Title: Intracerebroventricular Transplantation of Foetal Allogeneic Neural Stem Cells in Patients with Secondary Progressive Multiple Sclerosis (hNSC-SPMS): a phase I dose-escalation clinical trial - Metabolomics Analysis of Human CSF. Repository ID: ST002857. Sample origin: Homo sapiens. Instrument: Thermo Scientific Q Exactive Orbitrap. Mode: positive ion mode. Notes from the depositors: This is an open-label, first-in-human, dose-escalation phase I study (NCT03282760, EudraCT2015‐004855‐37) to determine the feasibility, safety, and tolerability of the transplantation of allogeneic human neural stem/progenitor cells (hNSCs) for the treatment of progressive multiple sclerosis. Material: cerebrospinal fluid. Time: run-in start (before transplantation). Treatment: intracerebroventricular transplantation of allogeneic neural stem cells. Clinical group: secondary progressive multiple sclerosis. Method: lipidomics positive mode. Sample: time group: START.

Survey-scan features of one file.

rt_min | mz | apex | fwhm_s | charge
2.33 | 462.1469 | 1.9e5 | 12 | -
2.33 | 475.1849 | 1.9e5 | 6 | -
2.33 | 344.9760 | 1.9e5 | 6 | -
2.33 | 382.0435 | 1.9e5 | 6 | -
2.33 | 491.1250 | 1.8e5 | 6 | 1
2.33 | 433.0467 | 1.7e5 | 6 | -
2.33 | 419.0849 | 1.6e5 | 7 | -
2.33 | 607.1755 | 1.5e5 | 9 | -
2.33 | 627.1607 | 1.5e5 | 7 | -
2.33 | 228.1956 | 1.2e5 | 12 | -
2.33 | 433.0830 | 1.1e5 | 7 | -
2.33 | 589.0984 | 1.1e5 | 6 | -
2.33 | 361.0067 | 9.1e4 | 9 | -
2.33 | 374.0796 | 9.0e4 | 10 | -
2.33 | 586.1484 | 7.1e4 | 10 | -
2.33 | 139.9876 | 5.3e4 | 15 | -
2.33 | 526.4311 | 3.5e4 | 15 | -
2.35 | 695.0942 | 2.4e5 | 10 | 1
2.35 | 415.3407 | 1.1e5 | 6 | -
2.35 | 655.1033 | 9.1e4 | 9 | -
2.35 | 343.0133 | 6.7e4 | 15 | -
2.35 | 228.1593 | 5.0e4 | 75 | -
2.35 | 241.2158 | 4.6e4 | 9 | -
2.37 | 655.1308 | 2.2e5 | 6 | 1
2.37 | 628.6269 | 1.4e5 | 7 | -
2.37 | 420.3315 | 4.3e4 | 29 | -
2.37 | 302.0575 | 4.3e4 | 13 | -
2.37 | 273.1671 | 3.3e4 | 49 | -
2.39 | 684.2556 | 7.9e4 | 7 | -
2.39 | 392.1080 | 7.0e4 | 20 | -
2.41 | 433.3309 | 3.8e4 | 5 | -
2.44 | 718.2075 | 5.8e4 | 5 | -
2.44 | 438.3791 | 3.1e4 | 95 | -
2.46 | 310.3102 | 2.2e5 | 9 | 1
2.46 | 381.2972 | 9.3e4 | 6 | -
2.46 | 780.2076 | 8.3e4 | 5 | -
2.46 | 820.2368 | 6.8e4 | 5 | -
2.48 | 597.1140 | 1.0e5 | 26 | -
2.48 | 655.1679 | 7.9e4 | 5 | -
2.48 | 262.9816 | 5.6e4 | 48 | -
2.48 | 583.2057 | 4.9e4 | 10 | -
2.48 | 766.1784 | 3.7e4 | 8 | -
2.48 | 599.1120 | 3.6e4 | 11 | -
2.48 | 576.1060 | 2.8e4 | 8 | -
2.50 | 551.1649 | 2.2e5 | 6 | 1
2.50 | 596.2232 | 1.6e5 | 8 | 1
2.50 | 336.3257 | 1.4e5 | 9 | -
2.50 | 523.1334 | 1.2e5 | 6 | -
2.50 | 181.0711 | 4.3e4 | 13 | -
2.50 | 329.0068 | 4.1e4 | 43 | -
2.50 | 187.1442 | 4.0e4 | 74 | -
2.50 | 337.0749 | 3.3e4 | 25 | -
2.50 | 506.1051 | 3.2e4 | 6 | -
2.52 | 475.0031 | 2.5e5 | 6 | 1
2.52 | 651.1015 | 1.6e5 | 6 | 1
2.52 | 507.0660 | 1.5e5 | 6 | -
2.52 | 447.3463 | 1.5e5 | 9 | 1
2.52 | 491.0346 | 1.5e5 | 6 | -
2.52 | 716.2281 | 1.4e5 | 8 | 1
2.52 | 579.1957 | 1.2e5 | 6 | 1
2.52 | 567.1239 | 7.7e4 | 6 | -
2.52 | 700.2511 | 7.2e4 | 10 | -
2.52 | 495.2695 | 5.5e4 | 10 | -
2.52 | 464.3729 | 5.2e4 | 10 | -
2.52 | 840.1557 | 4.8e4 | 15 | -
2.52 | 639.1612 | 4.6e4 | 9 | -
2.52 | 563.1645 | 3.8e4 | 5 | -
2.54 | 429.2398 | 1.7e5 | 10 | 1
2.54 | 436.3419 | 1.4e5 | 12 | -
2.54 | 251.1276 | 9.2e4 | 14 | -
2.54 | 891.2763 | 8.3e4 | 4 | -
2.54 | 261.1482 | 8.1e4 | 10 | -
2.54 | 695.1377 | 7.6e4 | 8 | -
2.54 | 850.2490 | 7.5e4 | 5 | -
2.54 | 803.5418 | 7.1e4 | 6 | -
2.54 | 851.2504 | 6.7e4 | 4 | -
2.54 | 492.4044 | 6.6e4 | 12 | -
2.54 | 454.2925 | 5.4e4 | 10 | -
2.54 | 841.1572 | 4.5e4 | 11 | 1
2.54 | 190.0497 | 4.3e4 | 9 | -
2.54 | 247.1665 | 3.4e4 | 69 | -
2.56 | 730.2442 | 2.3e5 | 6 | 1
2.56 | 723.1419 | 2.3e5 | 6 | 1
2.56 | 685.1857 | 1.8e5 | 6 | 1
2.56 | 259.1902 | 7.3e4 | 9 | -
2.56 | 251.2005 | 3.0e4 | 71 | -
2.58 | 282.2792 | 3.7e4 | 121 | -
2.63 | 210.1062 | 2.3e4 | 31 | -
2.63 | 389.0152 | 2.0e4 | 29 | -
2.65 | 690.1621 | 9.7e4 | 5 | -
2.65 | 312.3260 | 6.4e4 | 8 | -
2.65 | 729.1870 | 5.6e4 | 5 | -
2.65 | 332.1193 | 2.4e4 | 25 | -
2.65 | 416.2150 | 2.0e4 | 46 | -
2.67 | 321.3152 | 1.1e5 | 8 | -
2.67 | 669.1545 | 9.1e4 | 7 | 1
2.67 | 595.1565 | 5.1e4 | 10 | -
2.67 | 396.3947 | 5.0e4 | 9 | -
2.67 | 671.2435 | 2.4e4 | 13 | -
2.67 | 168.1132 | 1.8e4 | 42 | -
2.67 | 413.0901 | 1.7e4 | 14 | -
2.69 | 781.1885 | 1.2e5 | 7 | 1
2.69 | 368.4250 | 4.1e4 | 14 | -
2.69 | 477.3685 | 3.0e4 | 9 | -
2.69 | 441.2969 | 2.5e4 | 9 | -
2.69 | 452.3944 | 1.6e4 | 16 | -
2.71 | 419.3154 | 1.4e5 | 12 | 1
2.71 | 780.1897 | 8.3e4 | 9 | -
2.71 | 154.0975 | 2.6e4 | 65 | -
2.71 | 154.1203 | 2.0e4 | 23 | -
2.71 | 223.1441 | 1.9e4 | 20 | -
2.74 | 521.1833 | 3.9e4 | 40 | -
2.74 | 633.1924 | 3.4e4 | 33 | -
2.74 | 614.1636 | 2.9e4 | 9 | -
2.74 | 206.1751 | 2.3e4 | 46 | -
2.76 | 366.3732 | 1.2e5 | 13 | 1
2.76 | 745.1527 | 3.8e4 | 10 | 1
2.76 | 197.1286 | 2.1e4 | 47 | -
2.76 | 208.1333 | 1.9e4 | 31 | -
2.78 | 803.2062 | 4.6e4 | 9 | 1
2.78 | 433.3313 | 4.1e4 | 10 | -
2.78 | 598.1997 | 2.4e4 | 29 | -
2.78 | 297.2425 | 2.1e4 | 31 | -
2.78 | 245.1859 | 1.5e4 | 8 | -
2.80 | 716.2288 | 1.6e5 | 7 | 1
2.80 | 757.2554 | 9.1e4 | 7 | 1
2.82 | 891.2772 | 1.5e5 | 7 | 1
2.82 | 850.2504 | 1.1e5 | 7 | 1
2.82 | 953.2229 | 3.7e4 | 7 | 1
2.82 | 912.1964 | 3.2e4 | 9 | -
2.82 | 913.1975 | 3.2e4 | 7 | 1
2.84 | 447.3468 | 1.9e5 | 9 | 1
2.84 | 473.2647 | 5.8e4 | 52 | 1
2.84 | 340.3575 | 3.5e4 | 9 | -
2.84 | 469.3287 | 2.8e4 | 8 | -
2.84 | 261.1306 | 2.4e4 | 61 | -
2.84 | 285.2423 | 1.8e4 | 12 | -
2.84 | 445.2333 | 1.8e4 | 10 | -
2.84 | 570.4577 | 1.6e4 | 9 | -
2.87 | 505.4000 | 5.0e4 | 9 | -
2.87 | 519.3434 | 2.7e4 | 35 | -
2.89 | 685.1846 | 3.3e4 | 7 | -
2.89 | 425.3625 | 2.5e4 | 7 | -
2.89 | 459.2853 | 2.2e4 | 31 | -
2.89 | 461.3622 | 2.1e4 | 5 | -
2.89 | 512.4159 | 1.7e4 | 12 | -
2.91 | 597.1347 | 2.3e4 | 7 | -
2.93 | 721.5065 | 2.1e5 | 7 | -
2.93 | 750.5581 | 7.5e4 | 7 | 1
2.93 | 723.5133 | 2.5e4 | 7 | -
2.93 | 764.5738 | 2.3e4 | 8 | -
2.93 | 665.4608 | 2.2e4 | 5 | -
2.95 | 368.0714 | 2.3e4 | 29 | -
2.95 | 156.0332 | 1.5e4 | 5 | -
2.95 | 286.0997 | 1.5e4 | 14 | -
2.97 | 242.0893 | 1.5e4 | 8 | -
3.00 | 394.3461 | 4.1e4 | 7 | -
3.00 | 216.0909 | 4.0e4 | 51 | -
3.00 | 160.0168 | 3.0e4 | 61 | -
3.00 | 282.0135 | 2.3e4 | 18 | -
3.00 | 201.1084 | 2.2e4 | 38 | -
3.02 | 199.9990 | 1.8e5 | 178 | -
3.02 | 326.0936 | 8.9e4 | 35 | -
3.02 | 263.1342 | 8.8e4 | 43 | -
3.02 | 185.0858 | 4.1e4 | 65 | -
3.02 | 261.1204 | 3.7e4 | 57 | -
3.02 | 206.0275 | 3.3e4 | 42 | -
3.02 | 195.0541 | 2.7e4 | 55 | -
3.02 | 284.0465 | 2.3e4 | 31 | -
3.02 | 166.0515 | 2.3e4 | 39 | -
3.02 | 226.1092 | 2.2e4 | 20 | -
3.02 | 227.0562 | 1.9e4 | 21 | -
3.02 | 172.0969 | 1.4e4 | 8 | -
3.04 | 342.0712 | 7.4e4 | 35 | -
3.04 | 179.0765 | 5.4e4 | 64 | -
3.04 | 322.9901 | 3.7e4 | 31 | -
3.04 | 242.1237 | 2.3e4 | 33 | -
3.04 | 183.0115 | 2.2e4 | 30 | -
3.04 | 186.0856 | 2.2e4 | 31 | -
3.06 | 303.0777 | 8.1e4 | 37 | 1
3.06 | 760.5843 | 6.1e4 | 5 | -
3.06 | 367.0702 | 5.7e4 | 53 | -
3.06 | 261.1549 | 5.2e4 | 55 | -
3.06 | 140.9858 | 4.6e4 | 50 | -
3.06 | 258.9977 | 2.4e4 | 21 | -
3.06 | 361.0416 | 2.0e4 | 20 | -
3.06 | 182.0664 | 1.7e4 | 13 | -
3.06 | 462.2937 | 1.5e4 | 9 | -
3.08 | 361.1021 | 1.4e5 | 39 | 1
3.08 | 158.0127 | 8.5e4 | 56 | -
3.08 | 319.0553 | 7.3e4 | 37 | -
3.08 | 241.0360 | 6.8e4 | 42 | -
3.08 | 142.0350 | 5.8e4 | 56 | -
3.08 | 260.1535 | 5.5e4 | 46 | -
3.08 | 221.0872 | 5.3e4 | 47 | -
3.08 | 218.0324 | 5.0e4 | 61 | -
3.08 | 177.0799 | 5.0e4 | 50 | -
3.08 | 239.1260 | 4.1e4 | 43 | -
3.08 | 260.0807 | 4.0e4 | 44 | -
3.08 | 176.9831 | 3.8e4 | 47 | -
3.08 | 327.0950 | 3.3e4 | 35 | -
3.08 | 202.1289 | 3.1e4 | 40 | -
3.08 | 227.1059 | 3.1e4 | 53 | -
3.08 | 198.9891 | 2.7e4 | 43 | -
3.08 | 180.9784 | 2.6e4 | 47 | -
3.08 | 328.0907 | 2.6e4 | 36 | -
3.08 | 377.0797 | 2.5e4 | 30 | -
3.08 | 325.0232 | 2.4e4 | 39 | -
3.08 | 198.0802 | 2.4e4 | 31 | -
3.08 | 305.1100 | 2.3e4 | 38 | -
3.08 | 161.0407 | 2.2e4 | 30 | -
3.08 | 240.9864 | 2.1e4 | 22 | -
3.08 | 358.0489 | 2.1e4 | 18 | -
3.08 | 694.9874 | 1.9e4 | 13 | -
3.08 | 369.0671 | 1.9e4 | 13 | -
3.10 | 221.1234 | 2.4e5 | 70 | 1
3.10 | 219.0302 | 1.2e5 | 52 | -
3.10 | 184.0569 | 3.5e4 | 46 | -
3.10 | 219.0541 | 3.2e4 | 42 | -
3.10 | 279.1117 | 3.2e4 | 47 | -
3.10 | 285.0664 | 2.6e4 | 30 | -
3.10 | 228.0828 | 2.5e4 | 34 | -
3.10 | 163.0635 | 2.2e4 | 31 | -
3.10 | 187.0565 | 2.2e4 | 22 | -
3.10 | 265.1750 | 1.9e4 | 31 | -
3.10 | 144.1020 | 1.8e4 | 34 | -
3.10 | 204.0524 | 1.5e4 | 7 | -
3.13 | 158.0489 | 5.1e4 | 46 | -
3.13 | 203.0767 | 2.8e4 | 44 | -
3.13 | 200.0232 | 2.6e4 | 34 | -
3.13 | 319.0917 | 2.4e4 | 29 | -
3.13 | 300.0242 | 2.4e4 | 25 | -
3.15 | 199.0013 | 1.2e5 | 65 | -
3.15 | 301.0448 | 6.0e4 | 34 | -
3.15 | 201.0973 | 4.9e4 | 46 | -
3.15 | 200.0959 | 3.8e4 | 44 | -
3.15 | 303.1138 | 3.7e4 | 38 | -
3.15 | 141.9834 | 2.5e4 | 52 | -
3.15 | 317.0222 | 2.4e4 | 25 | -
3.15 | 260.0567 | 1.7e4 | 18 | -
3.15 | 217.0419 | 1.5e4 | 14 | -
3.17 | 264.1722 | 1.2e5 | 44 | -
3.17 | 200.9967 | 5.0e4 | 63 | -
3.17 | 247.1140 | 4.9e4 | 44 | -
3.17 | 205.0858 | 3.8e4 | 124 | -
3.17 | 221.1599 | 3.4e4 | 43 | -
3.17 | 222.0924 | 2.5e4 | 31 | -
3.17 | 614.5720 | 2.3e4 | 5 | -
3.17 | 162.0665 | 1.9e4 | 25 | -
3.19 | 721.5067 | 2.3e5 | 8 | 1
3.19 | 204.1138 | 1.3e5 | 47 | 1
3.19 | 750.5584 | 1.1e5 | 8 | 1
3.19 | 218.1065 | 9.1e4 | 52 | -
3.19 | 680.4804 | 6.0e4 | 9 | -
3.19 | 764.5739 | 4.2e4 | 8 | -
3.19 | 199.0756 | 4.1e4 | 48 | -
3.19 | 222.0050 | 2.9e4 | 46 | -
3.21 | 279.1480 | 1.6e5 | 50 | 1
3.21 | 177.0435 | 1.5e5 | 55 | -
3.21 | 265.1681 | 1.1e5 | 43 | 1
3.21 | 512.5040 | 6.9e4 | 7 | -
3.21 | 345.0996 | 5.7e4 | 40 | -
3.21 | 237.1010 | 5.5e4 | 59 | -
3.21 | 947.2857 | 3.3e4 | 5 | -
3.21 | 908.2580 | 3.1e4 | 5 | -
3.21 | 244.0607 | 2.9e4 | 46 | -
3.21 | 219.1442 | 2.6e4 | 39 | -
3.21 | 361.0774 | 2.3e4 | 12 | -
3.21 | 344.1044 | 1.6e4 | 23 | -
3.23 | 203.0879 | 1.5e5 | 46 | -
3.23 | 550.6288 | 1.2e5 | 10 | 1
3.23 | 218.0701 | 1.0e5 | 57 | -
3.23 | 220.0946 | 7.6e4 | 46 | -
3.23 | 321.0801 | 3.6e4 | 30 | -
3.23 | 217.1112 | 3.3e4 | 46 | -
3.23 | 158.9725 | 3.3e4 | 51 | -
3.23 | 217.0749 | 2.3e4 | 29 | -
3.23 | 205.0671 | 2.3e4 | 33 | -
3.23 | 363.0988 | 2.1e4 | 23 | -
3.23 | 348.0986 | 1.8e4 | 21 | -
3.26 | 237.1375 | 6.2e4 | 50 | -
3.26 | 263.0916 | 3.6e4 | 47 | -
3.26 | 219.1269 | 3.3e4 | 46 | -
3.26 | 203.0340 | 2.4e4 | 35 | -
3.26 | 175.9854 | 1.8e4 | 43 | -
3.28 | 263.1453 | 9.7e4 | 47 | -
3.28 | 183.0616 | 5.8e4 | 52 | -
3.28 | 551.5036 | 3.2e4 | 5 | -
3.28 | 266.1449 | 2.5e4 | 39 | -
3.28 | 303.0525 | 2.4e4 | 29 | -
3.28 | 610.1844 | 1.9e4 | 14 | -
3.30 | 1095.3238 | 1.1e5 | 5 | 1
3.30 | 540.5354 | 9.0e4 | 7 | -
3.30 | 175.0643 | 6.6e4 | 51 | -
3.30 | 265.1434 | 2.5e4 | 112 | -
3.30 | 259.0968 | 1.8e4 | 27 | -
3.30 | 221.1346 | 1.8e4 | 14 | -
3.32 | 241.1227 | 3.7e4 | 44 | -
3.32 | 181.0146 | 2.8e4 | 50 | -
3.32 | 597.0109 | 2.6e4 | 61 | -
3.32 | 346.1010 | 2.1e4 | 21 | -
3.32 | 266.1198 | 1.9e4 | 25 | -
3.32 | 161.0144 | 1.8e4 | 25 | -
3.34 | 1171.3420 | 1.2e5 | 5 | 1
3.34 | 1169.3424 | 1.1e5 | 5 | -
3.34 | 235.1218 | 6.0e4 | 52 | -
3.34 | 279.1844 | 3.1e4 | 50 | -
3.34 | 501.2333 | 2.0e4 | 31 | -
3.34 | 237.0646 | 2.0e4 | 33 | -
3.34 | 180.0453 | 1.8e4 | 20 | -
3.37 | 579.5347 | 7.8e4 | 7 | -
3.37 | 614.5719 | 6.2e4 | 7 | -
3.37 | 199.0391 | 4.0e4 | 51 | -
3.37 | 460.1887 | 2.9e4 | 48 | -
3.39 | 1244.3622 | 9.0e4 | 5 | 1
3.39 | 906.2590 | 6.2e4 | 8 | 1
3.39 | 568.5663 | 4.8e4 | 5 | -
3.39 | 1247.3594 | 4.2e4 | 7 | -
3.39 | 243.1190 | 4.0e4 | 51 | -
3.39 | 160.0456 | 3.6e4 | 48 | -
3.39 | 441.1757 | 3.3e4 | 51 | -
3.41 | 981.2788 | 1.8e5 | 7 | 1
3.41 | 1022.3051 | 9.7e4 | 7 | 1
3.41 | 642.6030 | 7.0e4 | 7 | -
3.41 | 656.5823 | 4.8e4 | 5 | -
3.41 | 341.3052 | 4.3e4 | 34 | -
3.41 | 239.0757 | 3.8e4 | 27 | -
3.41 | 221.0988 | 3.2e4 | 51 | -
3.41 | 220.0277 | 1.9e4 | 34 | -
3.43 | 980.2780 | 1.7e5 | 7 | -
3.43 | 1021.3041 | 8.7e4 | 7 | -
3.43 | 1318.3814 | 7.1e4 | 4 | -
3.43 | 607.5659 | 6.7e4 | 5 | -
3.43 | 219.0654 | 4.2e4 | 44 | -
3.43 | 601.4869 | 3.3e4 | 26 | 1
3.43 | 764.5739 | 2.7e4 | 20 | -
3.43 | 457.1537 | 2.0e4 | 7 | -
3.45 | 1054.2967 | 2.4e5 | 7 | 1
3.45 | 647.4587 | 7.9e4 | 8 | -
3.45 | 738.5914 | 3.2e4 | 17 | 1
3.45 | 751.5616 | 2.6e4 | 10 | -
3.45 | 176.0231 | 2.1e4 | 48 | -
3.45 | 178.0500 | 2.1e4 | 40 | -
3.45 | 496.3400 | 1.7e4 | 13 | -
3.47 | 684.6135 | 3.4e4 | 5 | -
3.47 | 277.1688 | 2.7e4 | 52 | -
3.47 | 279.1230 | 2.1e4 | 35 | -
3.47 | 221.1345 | 1.7e4 | 10 | -
3.50 | 1128.3157 | 2.6e5 | 8 | 1
3.50 | 660.6139 | 1.3e5 | 16 | 1
3.50 | 1170.3429 | 1.2e5 | 7 | -
3.50 | 448.9785 | 7.2e4 | 73 | -
3.50 | 1173.3400 | 5.2e4 | 7 | -
3.50 | 665.5693 | 1.9e4 | 7 | -
3.50 | 764.1781 | 1.8e4 | 18 | -
3.50 | 679.0135 | 1.7e4 | 40 | -
3.52 | 1203.3355 | 2.3e5 | 7 | 1
3.52 | 1202.3348 | 1.8e5 | 7 | -
3.52 | 423.2140 | 9.7e4 | 99 | 1
3.52 | 1243.3601 | 8.1e4 | 7 | -
3.52 | 1246.3608 | 6.6e4 | 5 | -
3.52 | 363.1566 | 4.2e4 | 65 | -
3.52 | 236.0725 | 4.2e4 | 42 | -
3.52 | 471.2143 | 4.0e4 | 69 | -
3.52 | 685.6357 | 2.5e4 | 18 | -
3.52 | 197.1285 | 2.0e4 | 26 | -
3.54 | 441.2248 | 2.1e5 | 98 | -
3.54 | 1277.3546 | 1.8e5 | 7 | 1
3.54 | 1276.3537 | 1.4e5 | 7 | -
3.54 | 203.0626 | 2.5e4 | 46 | -
3.54 | 255.1032 | 2.5e4 | 37 | -
3.54 | 686.6378 | 2.1e4 | 8 | -
3.54 | 493.1007 | 1.9e4 | 77 | -
3.54 | 475.0918 | 1.8e4 | 22 | -
3.56 | 381.1672 | 2.0e5 | 72 | -
3.56 | 284.9723 | 1.7e5 | 53 | -
3.56 | 1351.3739 | 1.1e5 | 7 | 1
3.56 | 1350.3732 | 7.6e4 | 7 | -
3.56 | 530.9818 | 7.3e4 | 107 | -
3.56 | 727.6814 | 6.9e4 | 18 | 1
3.56 | 202.9693 | 5.9e4 | 91 | -
3.56 | 1392.3995 | 3.9e4 | 9 | -
3.56 | 628.9585 | 3.4e4 | 55 | -
3.56 | 699.6494 | 2.6e4 | 12 | -
3.56 | 457.1365 | 2.6e4 | 37 | -
3.56 | 382.9494 | 2.5e4 | 44 | -
3.56 | 559.4938 | 2.5e4 | 78 | -
3.56 | 694.9874 | 2.2e4 | 82 | -
3.56 | 351.0014 | 2.0e4 | 46 | -
3.56 | 447.0995 | 1.7e4 | 20 | -
3.58 | 1424.3897 | 4.2e4 | 10 | 1
3.58 | 674.6294 | 4.1e4 | 18 | 1
3.58 | 1394.3980 | 3.7e4 | 10 | -
3.58 | 531.2721 | 2.9e4 | 51 | -
3.58 | 453.2247 | 2.7e4 | 48 | -
3.58 | 1391.3999 | 2.4e4 | 9 | -
3.58 | 283.0305 | 2.0e4 | 13 | -
3.58 | 144.1019 | 1.9e4 | 59 | -
3.58 | 169.1335 | 1.7e4 | 47 | -
3.60 | 768.7071 | 5.8e4 | 13 | 1
